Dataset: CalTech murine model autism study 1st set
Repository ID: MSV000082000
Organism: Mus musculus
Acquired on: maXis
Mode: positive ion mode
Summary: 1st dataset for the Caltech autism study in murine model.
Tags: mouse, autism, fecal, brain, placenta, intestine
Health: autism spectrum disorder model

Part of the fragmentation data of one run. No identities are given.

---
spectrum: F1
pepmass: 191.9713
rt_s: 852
ions:
- {mz: 132.9578, y: 999}
- {mz: 191.9713, y: 616}
- {mz: 150.9675, y: 516}
- {mz: 164.9829, y: 433}
- {mz: 173.9608, y: 379}
- {mz: 150.9397, y: 260}
- {mz: 158.9354, y: 260}
- {mz: 131.9518, y: 210}
- {mz: 149.9586, y: 169}
- {mz: 162.9855, y: 146}
- {mz: 184.0137, y: 146}
- {mz: 101.0566, y: 141}
- {mz: 134.9761, y: 137}
- {mz: 173.9822, y: 137}
- {mz: 147.0375, y: 132}
- {mz: 167.9777, y: 128}
- {mz: 167.9521, y: 123}
- {mz: 168.9763, y: 123}
- {mz: 150.0100, y: 119}
- {mz: 174.9794, y: 119}
- {mz: 131.9748, y: 114}
- {mz: 151.0388, y: 114}
- {mz: 118.9425, y: 110}
- {mz: 128.9360, y: 110}
- {mz: 161.0630, y: 110}
- {mz: 131.0866, y: 105}
- {mz: 142.9521, y: 105}
- {mz: 146.0175, y: 105}
- {mz: 157.9677, y: 105}
- {mz: 186.9739, y: 96}
- {mz: 113.9626, y: 91}
- {mz: 144.9593, y: 91}
- {mz: 148.9875, y: 91}
- {mz: 130.9613, y: 87}
- {mz: 128.8993, y: 78}
- {mz: 155.9695, y: 73}

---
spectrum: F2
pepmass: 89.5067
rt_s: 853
ions:
- {mz: 87.0036, y: 999}
- {mz: 77.9990, y: 329}
- {mz: 86.0053, y: 180}
- {mz: 82.9971, y: 118}
- {mz: 85.9915, y: 37}
- {mz: 77.0032, y: 27}
- {mz: 79.0186, y: 25}

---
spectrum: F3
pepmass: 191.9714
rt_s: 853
ions:
- {mz: 132.9576, y: 999}
- {mz: 191.9719, y: 866}
- {mz: 173.9625, y: 407}
- {mz: 150.9686, y: 370}
- {mz: 131.9494, y: 278}
- {mz: 142.9553, y: 218}
- {mz: 167.9746, y: 218}
- {mz: 149.9421, y: 201}
- {mz: 149.9587, y: 197}
- {mz: 172.1012, y: 193}
- {mz: 168.9785, y: 141}
- {mz: 152.0278, y: 137}
- {mz: 174.9754, y: 137}
- {mz: 148.9853, y: 133}
- {mz: 169.9776, y: 133}
- {mz: 116.9229, y: 129}
- {mz: 166.9755, y: 129}
- {mz: 134.0277, y: 125}
- {mz: 150.9214, y: 121}
- {mz: 149.9031, y: 109}
- {mz: 180.9671, y: 101}
- {mz: 133.9620, y: 97}
- {mz: 155.9519, y: 93}
- {mz: 132.9788, y: 89}
- {mz: 146.0182, y: 89}
- {mz: 164.9845, y: 89}
- {mz: 172.9545, y: 85}
- {mz: 162.9653, y: 81}
- {mz: 169.9411, y: 81}
- {mz: 172.9747, y: 77}
- {mz: 163.9751, y: 72}
- {mz: 146.9545, y: 68}
- {mz: 126.9587, y: 44}
- {mz: 168.9372, y: 44}

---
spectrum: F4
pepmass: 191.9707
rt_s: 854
ions:
- {mz: 191.9733, y: 999}
- {mz: 142.9571, y: 428}
- {mz: 132.9575, y: 274}
- {mz: 173.9606, y: 245}
- {mz: 164.9816, y: 220}
- {mz: 150.9671, y: 205}
- {mz: 149.9423, y: 176}
- {mz: 168.9481, y: 157}
- {mz: 84.9391, y: 154}
- {mz: 144.9572, y: 150}
- {mz: 161.0458, y: 132}
- {mz: 131.9676, y: 128}
- {mz: 164.0290, y: 128}
- {mz: 128.9794, y: 121}
- {mz: 172.9944, y: 117}
- {mz: 155.9685, y: 110}
- {mz: 177.9811, y: 110}
- {mz: 150.9361, y: 102}
- {mz: 169.0114, y: 102}
- {mz: 101.0587, y: 99}
- {mz: 147.0234, y: 99}
- {mz: 149.0126, y: 99}
- {mz: 173.9863, y: 95}
- {mz: 110.9740, y: 88}
- {mz: 126.9735, y: 88}
- {mz: 162.9143, y: 88}
- {mz: 131.9256, y: 80}
- {mz: 175.0242, y: 80}
- {mz: 159.9564, y: 77}
- {mz: 130.9550, y: 73}
- {mz: 130.9975, y: 73}
- {mz: 164.8147, y: 73}
- {mz: 107.9256, y: 66}
- {mz: 132.9207, y: 66}
- {mz: 174.9738, y: 66}
- {mz: 151.0060, y: 62}

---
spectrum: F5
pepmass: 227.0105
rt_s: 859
ions:
- {mz: 98.9749, y: 999}
- {mz: 158.0129, y: 862}
- {mz: 113.9619, y: 686}
- {mz: 140.0009, y: 561}
- {mz: 185.9819, y: 394}
- {mz: 157.9907, y: 382}
- {mz: 116.9843, y: 279}
- {mz: 161.9675, y: 232}
- {mz: 203.9949, y: 227}
- {mz: 144.0500, y: 214}
- {mz: 163.9970, y: 171}
- {mz: 193.1235, y: 171}
- {mz: 141.0015, y: 159}
- {mz: 151.9622, y: 159}
- {mz: 166.0159, y: 159}
- {mz: 200.0009, y: 159}
- {mz: 164.9993, y: 146}
- {mz: 183.9848, y: 141}
- {mz: 125.9851, y: 137}
- {mz: 131.9715, y: 137}
- {mz: 132.9583, y: 129}
- {mz: 176.0201, y: 124}
- {mz: 196.9696, y: 120}
- {mz: 161.9130, y: 116}
- {mz: 162.0429, y: 116}
- {mz: 84.9587, y: 111}
- {mz: 115.9668, y: 111}
- {mz: 186.9530, y: 111}
- {mz: 186.9745, y: 111}
- {mz: 204.9675, y: 111}
- {mz: 187.9784, y: 107}
- {mz: 95.0110, y: 103}
- {mz: 112.9501, y: 103}
- {mz: 169.9631, y: 103}
- {mz: 184.9851, y: 99}
- {mz: 143.9571, y: 94}

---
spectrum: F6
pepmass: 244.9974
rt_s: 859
ions:
- {mz: 204.9782, y: 999}
- {mz: 158.9723, y: 656}
- {mz: 176.9819, y: 598}
- {mz: 175.9779, y: 553}
- {mz: 132.9590, y: 406}
- {mz: 221.9836, y: 379}
- {mz: 193.9846, y: 357}
- {mz: 155.9741, y: 303}
- {mz: 222.9881, y: 277}
- {mz: 244.9956, y: 219}
- {mz: 132.0584, y: 214}
- {mz: 159.9569, y: 205}
- {mz: 156.9804, y: 178}
- {mz: 202.9828, y: 178}
- {mz: 142.9526, y: 161}
- {mz: 174.9800, y: 161}
- {mz: 128.9885, y: 156}
- {mz: 175.0206, y: 134}
- {mz: 111.9853, y: 125}
- {mz: 209.9759, y: 120}
- {mz: 158.0104, y: 116}
- {mz: 159.0116, y: 116}
- {mz: 129.9497, y: 112}
- {mz: 181.9745, y: 112}
- {mz: 203.9790, y: 112}
- {mz: 211.1320, y: 107}
- {mz: 223.9837, y: 103}
- {mz: 157.0851, y: 94}
- {mz: 157.9658, y: 94}
- {mz: 201.9906, y: 94}
- {mz: 116.9695, y: 89}
- {mz: 173.9581, y: 89}
- {mz: 124.0242, y: 85}
- {mz: 131.9489, y: 85}
- {mz: 131.9729, y: 85}
- {mz: 149.9678, y: 80}

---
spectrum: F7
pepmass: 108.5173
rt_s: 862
ions:
- {mz: 87.0055, y: 999}
- {mz: 86.0041, y: 447}
- {mz: 77.9990, y: 349}
- {mz: 96.0101, y: 343}
- {mz: 82.9958, y: 208}
- {mz: 99.9478, y: 172}
- {mz: 77.0007, y: 159}
- {mz: 99.0117, y: 129}
- {mz: 97.0117, y: 123}

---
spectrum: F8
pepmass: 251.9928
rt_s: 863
ions:
- {mz: 227.9363, y: 999}
- {mz: 185.9261, y: 485}
- {mz: 171.9658, y: 352}
- {mz: 228.9476, y: 319}
- {mz: 191.0285, y: 228}
- {mz: 131.0012, y: 211}
- {mz: 130.9598, y: 207}
- {mz: 123.0460, y: 158}
- {mz: 174.9943, y: 141}
- {mz: 212.9436, y: 133}
- {mz: 140.9663, y: 129}
- {mz: 170.9157, y: 129}
- {mz: 178.9331, y: 129}
- {mz: 95.0838, y: 116}
- {mz: 209.9284, y: 116}
- {mz: 167.9164, y: 108}
- {mz: 207.9860, y: 108}
- {mz: 153.9789, y: 104}
- {mz: 212.9206, y: 104}
- {mz: 186.9470, y: 100}
- {mz: 141.0210, y: 95}
- {mz: 206.9170, y: 95}
- {mz: 210.9619, y: 87}
- {mz: 245.9620, y: 87}
- {mz: 147.9666, y: 83}
- {mz: 157.9924, y: 83}
- {mz: 160.9971, y: 79}
- {mz: 168.9239, y: 79}
- {mz: 220.9293, y: 79}
- {mz: 189.9738, y: 75}
- {mz: 231.0055, y: 75}
- {mz: 205.0314, y: 70}
- {mz: 187.9323, y: 58}
- {mz: 209.0211, y: 50}

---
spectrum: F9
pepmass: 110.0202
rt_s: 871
ions:
- {mz: 87.0041, y: 999}
- {mz: 99.0129, y: 333}
- {mz: 100.0149, y: 282}
- {mz: 101.0159, y: 153}
- {mz: 88.0026, y: 148}
- {mz: 90.0060, y: 143}
- {mz: 103.9388, y: 116}
- {mz: 77.9974, y: 106}
- {mz: 99.9377, y: 102}
- {mz: 97.9903, y: 69}

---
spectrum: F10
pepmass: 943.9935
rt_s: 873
ions:
- {mz: 943.9935, y: 999}
- {mz: 619.6328, y: 170}
- {mz: 881.1845, y: 170}
- {mz: 788.8525, y: 144}
- {mz: 465.2505, y: 135}
- {mz: 737.1092, y: 113}
- {mz: 830.4067, y: 113}
- {mz: 344.8669, y: 109}
- {mz: 415.5078, y: 109}
- {mz: 816.8496, y: 109}
- {mz: 808.2057, y: 105}
- {mz: 645.7152, y: 100}
- {mz: 726.7087, y: 100}
- {mz: 941.5198, y: 96}
- {mz: 566.6703, y: 92}
- {mz: 591.9106, y: 92}
- {mz: 595.5846, y: 92}
- {mz: 612.1624, y: 92}
- {mz: 709.7281, y: 92}
- {mz: 373.2104, y: 87}
- {mz: 898.4102, y: 87}
- {mz: 556.6154, y: 83}
- {mz: 583.0850, y: 83}
- {mz: 877.5825, y: 83}
- {mz: 640.8040, y: 79}
- {mz: 135.0045, y: 74}
- {mz: 745.7230, y: 74}
- {mz: 822.7441, y: 74}
- {mz: 720.7365, y: 70}
- {mz: 780.6140, y: 70}
- {mz: 798.8395, y: 70}
- {mz: 272.9344, y: 65}
- {mz: 519.8784, y: 65}
- {mz: 763.8876, y: 61}
- {mz: 781.8505, y: 61}
- {mz: 664.7845, y: 57}

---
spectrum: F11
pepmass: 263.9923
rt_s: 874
ions:
- {mz: 221.9837, y: 999}
- {mz: 203.9731, y: 524}
- {mz: 204.9829, y: 345}
- {mz: 175.9768, y: 342}
- {mz: 157.9626, y: 262}
- {mz: 191.9685, y: 253}
- {mz: 131.9479, y: 200}
- {mz: 222.9906, y: 166}
- {mz: 239.9915, y: 163}
- {mz: 116.9838, y: 151}
- {mz: 162.9879, y: 130}
- {mz: 161.9906, y: 111}
- {mz: 163.0182, y: 108}
- {mz: 258.8923, y: 108}
- {mz: 240.9949, y: 105}
- {mz: 132.9543, y: 102}
- {mz: 248.9475, y: 102}
- {mz: 143.9886, y: 99}
- {mz: 220.9901, y: 96}
- {mz: 123.0801, y: 92}
- {mz: 161.0124, y: 92}
- {mz: 181.0019, y: 92}
- {mz: 198.0055, y: 89}
- {mz: 223.0576, y: 86}
- {mz: 252.9340, y: 86}
- {mz: 215.9195, y: 80}
- {mz: 140.9860, y: 77}
- {mz: 142.9490, y: 77}
- {mz: 143.9563, y: 74}
- {mz: 158.9734, y: 71}
- {mz: 132.9832, y: 68}
- {mz: 161.1309, y: 68}
- {mz: 192.8826, y: 68}
- {mz: 193.0449, y: 65}
- {mz: 149.9589, y: 62}
- {mz: 221.2636, y: 62}

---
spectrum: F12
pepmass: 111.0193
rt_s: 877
ions:
- {mz: 87.0044, y: 999}
- {mz: 77.9974, y: 634}
- {mz: 99.0129, y: 569}
- {mz: 99.9484, y: 537}
- {mz: 101.0206, y: 344}
- {mz: 88.0050, y: 269}
- {mz: 98.9715, y: 269}
- {mz: 96.0089, y: 204}

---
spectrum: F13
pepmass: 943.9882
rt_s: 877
ions:
- {mz: 943.9919, y: 999}
- {mz: 321.8229, y: 140}
- {mz: 738.8422, y: 140}
- {mz: 507.1994, y: 136}
- {mz: 450.4356, y: 115}
- {mz: 728.9272, y: 115}
- {mz: 404.7737, y: 111}
- {mz: 510.7745, y: 111}
- {mz: 639.3416, y: 111}
- {mz: 768.8396, y: 111}
- {mz: 537.7720, y: 102}
- {mz: 776.2062, y: 102}
- {mz: 848.7855, y: 102}
- {mz: 610.8226, y: 98}
- {mz: 746.5695, y: 94}
- {mz: 830.5741, y: 94}
- {mz: 841.7618, y: 94}
- {mz: 436.9696, y: 85}
- {mz: 600.3747, y: 85}
- {mz: 724.6156, y: 85}
- {mz: 462.8969, y: 81}
- {mz: 573.4942, y: 81}
- {mz: 792.1880, y: 81}
- {mz: 480.8281, y: 72}
- {mz: 922.0262, y: 72}
- {mz: 670.2377, y: 68}
- {mz: 680.7339, y: 68}
- {mz: 902.7988, y: 68}
- {mz: 599.6462, y: 64}
- {mz: 504.7656, y: 60}
- {mz: 610.0496, y: 51}
- {mz: 719.8094, y: 47}

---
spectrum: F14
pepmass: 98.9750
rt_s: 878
ions:
- {mz: 98.9761, y: 999}
- {mz: 87.0054, y: 245}
- {mz: 97.0106, y: 132}
- {mz: 96.0088, y: 67}

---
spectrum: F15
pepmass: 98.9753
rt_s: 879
ions:
- {mz: 98.9759, y: 999}
- {mz: 87.0025, y: 193}
- {mz: 78.0010, y: 177}
- {mz: 96.0126, y: 85}

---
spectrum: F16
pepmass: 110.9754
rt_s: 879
ions:
- {mz: 87.0050, y: 999}
- {mz: 77.9993, y: 160}
- {mz: 109.0191, y: 142}
- {mz: 99.9444, y: 114}
- {mz: 96.0097, y: 104}
- {mz: 97.0003, y: 97}
- {mz: 92.0494, y: 73}

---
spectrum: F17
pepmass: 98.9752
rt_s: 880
ions:
- {mz: 98.9761, y: 999}
- {mz: 87.0041, y: 344}
- {mz: 96.0093, y: 122}

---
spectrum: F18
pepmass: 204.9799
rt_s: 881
ions:
- {mz: 158.9721, y: 999}
- {mz: 176.9832, y: 677}
- {mz: 193.9814, y: 247}
- {mz: 183.0244, y: 244}
- {mz: 132.9568, y: 238}
- {mz: 165.0116, y: 231}
- {mz: 150.9632, y: 172}
- {mz: 159.9694, y: 153}
- {mz: 177.9882, y: 140}
- {mz: 181.9919, y: 140}
- {mz: 186.0276, y: 137}
- {mz: 140.9633, y: 120}
- {mz: 160.9566, y: 111}
- {mz: 175.9419, y: 98}
- {mz: 126.9699, y: 94}
- {mz: 138.9874, y: 94}
- {mz: 163.0210, y: 94}
- {mz: 116.9646, y: 91}
- {mz: 157.9741, y: 91}
- {mz: 181.0312, y: 88}
- {mz: 146.0177, y: 81}
- {mz: 176.0255, y: 81}
- {mz: 142.9513, y: 78}
- {mz: 204.9761, y: 78}
- {mz: 133.9605, y: 75}
- {mz: 163.9662, y: 75}
- {mz: 136.9910, y: 68}
- {mz: 144.9859, y: 68}
- {mz: 162.0059, y: 68}
- {mz: 172.9672, y: 68}
- {mz: 131.9622, y: 65}
- {mz: 149.9556, y: 65}
- {mz: 180.9982, y: 65}
- {mz: 135.9631, y: 62}
- {mz: 162.9727, y: 62}
- {mz: 130.9597, y: 59}

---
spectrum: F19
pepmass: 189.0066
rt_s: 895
ions:
- {mz: 98.9754, y: 999}
- {mz: 161.0148, y: 248}
- {mz: 134.9983, y: 236}
- {mz: 146.9948, y: 196}
- {mz: 148.9772, y: 140}
- {mz: 169.9230, y: 124}
- {mz: 126.0584, y: 120}
- {mz: 146.9795, y: 120}
- {mz: 172.9351, y: 120}
- {mz: 144.9490, y: 100}
- {mz: 128.9874, y: 96}
- {mz: 149.0021, y: 92}
- {mz: 162.8990, y: 88}
- {mz: 163.0219, y: 88}
- {mz: 172.9902, y: 88}
- {mz: 145.0087, y: 84}
- {mz: 149.9588, y: 80}
- {mz: 179.0189, y: 76}
- {mz: 183.0192, y: 76}
- {mz: 179.9454, y: 64}
- {mz: 116.9805, y: 56}

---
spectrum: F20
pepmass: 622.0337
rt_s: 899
ions:
- {mz: 622.0306, y: 999}
- {mz: 333.9496, y: 122}
- {mz: 269.9382, y: 108}
- {mz: 393.9776, y: 92}
- {mz: 299.0115, y: 89}
- {mz: 349.9696, y: 89}
- {mz: 351.9478, y: 89}
- {mz: 486.3934, y: 89}
- {mz: 347.8845, y: 86}
- {mz: 429.9478, y: 86}
- {mz: 227.9250, y: 76}
- {mz: 350.9113, y: 76}
- {mz: 535.9286, y: 76}
- {mz: 243.9452, y: 73}
- {mz: 268.9274, y: 73}
- {mz: 270.9142, y: 73}
- {mz: 262.8911, y: 70}
- {mz: 287.9437, y: 70}
- {mz: 438.9747, y: 70}
- {mz: 485.8603, y: 70}
- {mz: 255.8699, y: 67}
- {mz: 311.9547, y: 67}
- {mz: 313.9533, y: 67}
- {mz: 515.9014, y: 67}
- {mz: 83.0216, y: 65}
- {mz: 494.1646, y: 65}
- {mz: 526.7155, y: 65}
- {mz: 415.8870, y: 62}
- {mz: 441.3456, y: 62}
- {mz: 539.3713, y: 62}
- {mz: 182.9271, y: 59}
- {mz: 289.9405, y: 59}
- {mz: 290.0128, y: 59}
- {mz: 455.9916, y: 59}
- {mz: 578.8998, y: 59}
- {mz: 584.8229, y: 59}

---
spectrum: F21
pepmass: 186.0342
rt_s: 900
ions:
- {mz: 98.9754, y: 999}
- {mz: 163.0164, y: 407}
- {mz: 116.9871, y: 319}
- {mz: 117.9781, y: 235}
- {mz: 181.0299, y: 222}
- {mz: 116.9713, y: 201}
- {mz: 84.9587, y: 176}
- {mz: 120.9820, y: 160}
- {mz: 129.9729, y: 147}
- {mz: 145.0010, y: 147}
- {mz: 164.0241, y: 147}
- {mz: 146.0178, y: 143}
- {mz: 149.0948, y: 139}
- {mz: 100.9925, y: 134}
- {mz: 103.0055, y: 134}
- {mz: 142.9426, y: 130}
- {mz: 140.0073, y: 113}
- {mz: 83.0571, y: 109}
- {mz: 143.0163, y: 101}
- {mz: 164.9804, y: 101}
- {mz: 184.1312, y: 101}
- {mz: 101.0134, y: 97}
- {mz: 142.0325, y: 97}
- {mz: 148.9041, y: 97}
- {mz: 164.9994, y: 97}
- {mz: 125.0627, y: 92}
- {mz: 143.9621, y: 92}
- {mz: 182.0289, y: 92}
- {mz: 168.9241, y: 88}
- {mz: 150.9494, y: 84}
- {mz: 143.9961, y: 80}
- {mz: 160.9765, y: 80}
- {mz: 127.9546, y: 71}
- {mz: 128.9914, y: 63}

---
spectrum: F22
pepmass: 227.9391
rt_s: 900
ions:
- {mz: 98.9762, y: 999}
- {mz: 187.0003, y: 310}
- {mz: 140.0019, y: 307}
- {mz: 84.9601, y: 260}
- {mz: 144.9802, y: 238}
- {mz: 207.0241, y: 202}
- {mz: 116.9848, y: 170}
- {mz: 134.9974, y: 144}
- {mz: 181.0290, y: 144}
- {mz: 170.9838, y: 137}
- {mz: 227.9424, y: 133}
- {mz: 125.9891, y: 126}
- {mz: 185.9836, y: 123}
- {mz: 119.0063, y: 119}
- {mz: 116.9653, y: 115}
- {mz: 146.9977, y: 115}
- {mz: 158.0124, y: 108}
- {mz: 180.9993, y: 105}
- {mz: 189.0070, y: 101}
- {mz: 203.0000, y: 97}
- {mz: 225.0314, y: 97}
- {mz: 130.9755, y: 90}
- {mz: 127.9726, y: 87}
- {mz: 188.0072, y: 79}
- {mz: 156.9623, y: 76}
- {mz: 209.1906, y: 76}
- {mz: 120.9783, y: 72}
- {mz: 128.9506, y: 72}
- {mz: 142.9572, y: 72}
- {mz: 113.9661, y: 69}
- {mz: 140.9910, y: 69}
- {mz: 192.9805, y: 69}
- {mz: 95.0873, y: 65}
- {mz: 147.9692, y: 65}
- {mz: 158.9923, y: 65}
- {mz: 154.9431, y: 61}

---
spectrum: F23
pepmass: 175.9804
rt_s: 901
ions:
- {mz: 132.9592, y: 999}
- {mz: 90.9474, y: 715}
- {mz: 111.9833, y: 614}
- {mz: 173.9844, y: 612}
- {mz: 98.9753, y: 571}
- {mz: 150.9671, y: 425}
- {mz: 155.9723, y: 347}
- {mz: 142.9525, y: 227}
- {mz: 91.0584, y: 123}
- {mz: 100.9426, y: 109}
- {mz: 156.9815, y: 109}
- {mz: 133.9762, y: 100}
- {mz: 116.9782, y: 98}
- {mz: 131.9548, y: 95}
- {mz: 157.9809, y: 89}
- {mz: 135.0039, y: 86}
- {mz: 118.9440, y: 83}
- {mz: 134.9391, y: 83}
- {mz: 130.0861, y: 80}
- {mz: 84.9633, y: 77}
- {mz: 115.9608, y: 75}
- {mz: 119.0463, y: 75}
- {mz: 130.9615, y: 75}
- {mz: 168.9747, y: 75}
- {mz: 131.9743, y: 72}
- {mz: 100.9870, y: 69}
- {mz: 117.1600, y: 66}
- {mz: 133.0334, y: 66}
- {mz: 82.9798, y: 63}
- {mz: 84.9370, y: 63}
- {mz: 155.9485, y: 63}
- {mz: 112.9813, y: 60}
- {mz: 152.9619, y: 60}
- {mz: 138.9503, y: 57}
- {mz: 158.9744, y: 57}
- {mz: 159.9731, y: 57}

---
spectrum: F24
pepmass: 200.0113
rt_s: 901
ions:
- {mz: 98.9746, y: 999}
- {mz: 157.9756, y: 392}
- {mz: 116.9848, y: 389}
- {mz: 175.9840, y: 346}
- {mz: 177.0053, y: 230}
- {mz: 158.9957, y: 163}
- {mz: 195.0245, y: 121}
- {mz: 174.9821, y: 110}
- {mz: 156.9801, y: 103}
- {mz: 118.9413, y: 100}
- {mz: 158.0094, y: 95}
- {mz: 134.9955, y: 89}
- {mz: 195.9684, y: 83}
- {mz: 99.9796, y: 75}
- {mz: 140.0038, y: 75}
- {mz: 155.9738, y: 72}
- {mz: 133.9615, y: 70}
- {mz: 159.9719, y: 70}
- {mz: 178.1205, y: 69}
- {mz: 173.9853, y: 64}
- {mz: 131.9925, y: 60}
- {mz: 145.9571, y: 57}
- {mz: 112.9863, y: 54}
- {mz: 118.9667, y: 54}
- {mz: 193.9944, y: 54}
- {mz: 177.9738, y: 51}
- {mz: 128.9914, y: 48}
- {mz: 119.9476, y: 46}
- {mz: 126.9517, y: 46}
- {mz: 177.8799, y: 46}
- {mz: 138.9497, y: 45}
- {mz: 150.9708, y: 45}
- {mz: 151.9713, y: 43}
- {mz: 172.9480, y: 43}
- {mz: 83.9406, y: 42}
- {mz: 114.9604, y: 42}

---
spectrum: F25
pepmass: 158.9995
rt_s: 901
ions:
- {mz: 98.9751, y: 999}
- {mz: 132.9591, y: 164}
- {mz: 133.9634, y: 164}
- {mz: 116.9822, y: 138}
- {mz: 116.9692, y: 125}
- {mz: 99.9770, y: 118}
- {mz: 134.9964, y: 118}
- {mz: 156.9738, y: 99}
- {mz: 128.9642, y: 95}
- {mz: 150.9704, y: 85}
- {mz: 92.9457, y: 83}
- {mz: 136.9977, y: 81}
- {mz: 154.9683, y: 78}
- {mz: 143.9537, y: 76}
- {mz: 139.9687, y: 74}
- {mz: 148.9610, y: 72}
- {mz: 112.9892, y: 67}
- {mz: 129.9935, y: 62}
- {mz: 100.9433, y: 60}
- {mz: 100.9726, y: 60}
- {mz: 131.9962, y: 60}
- {mz: 143.0024, y: 60}
- {mz: 143.8718, y: 60}
- {mz: 112.9357, y: 58}
- {mz: 151.9749, y: 58}
- {mz: 136.9521, y: 55}
- {mz: 141.9884, y: 55}
- {mz: 115.9764, y: 53}
- {mz: 152.9746, y: 51}
- {mz: 97.9657, y: 48}
- {mz: 113.9626, y: 48}
- {mz: 134.9587, y: 48}
- {mz: 90.9454, y: 46}
- {mz: 146.9710, y: 46}
- {mz: 118.9691, y: 44}
- {mz: 126.9645, y: 44}

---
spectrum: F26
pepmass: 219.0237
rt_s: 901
ions:
- {mz: 98.9744, y: 999}
- {mz: 158.9936, y: 417}
- {mz: 173.9866, y: 316}
- {mz: 177.0074, y: 308}
- {mz: 217.0988, y: 270}
- {mz: 157.9726, y: 194}
- {mz: 97.9359, y: 164}
- {mz: 140.0020, y: 148}
- {mz: 100.9830, y: 143}
- {mz: 153.0083, y: 143}
- {mz: 134.9357, y: 135}
- {mz: 131.9754, y: 131}
- {mz: 118.9432, y: 122}
- {mz: 179.0063, y: 122}
- {mz: 193.0167, y: 122}
- {mz: 175.9593, y: 114}
- {mz: 191.0204, y: 110}
- {mz: 194.9858, y: 110}
- {mz: 205.1990, y: 101}
- {mz: 100.9443, y: 97}
- {mz: 116.9892, y: 97}
- {mz: 132.9576, y: 97}
- {mz: 148.9758, y: 97}
- {mz: 175.0469, y: 93}
- {mz: 197.9183, y: 93}
- {mz: 160.0150, y: 89}
- {mz: 180.9243, y: 89}
- {mz: 194.0364, y: 89}
- {mz: 129.0214, y: 84}
- {mz: 174.9675, y: 84}
- {mz: 118.9666, y: 80}
- {mz: 144.9513, y: 80}
- {mz: 122.1035, y: 76}
- {mz: 124.9417, y: 76}
- {mz: 142.9624, y: 76}
- {mz: 144.0000, y: 76}
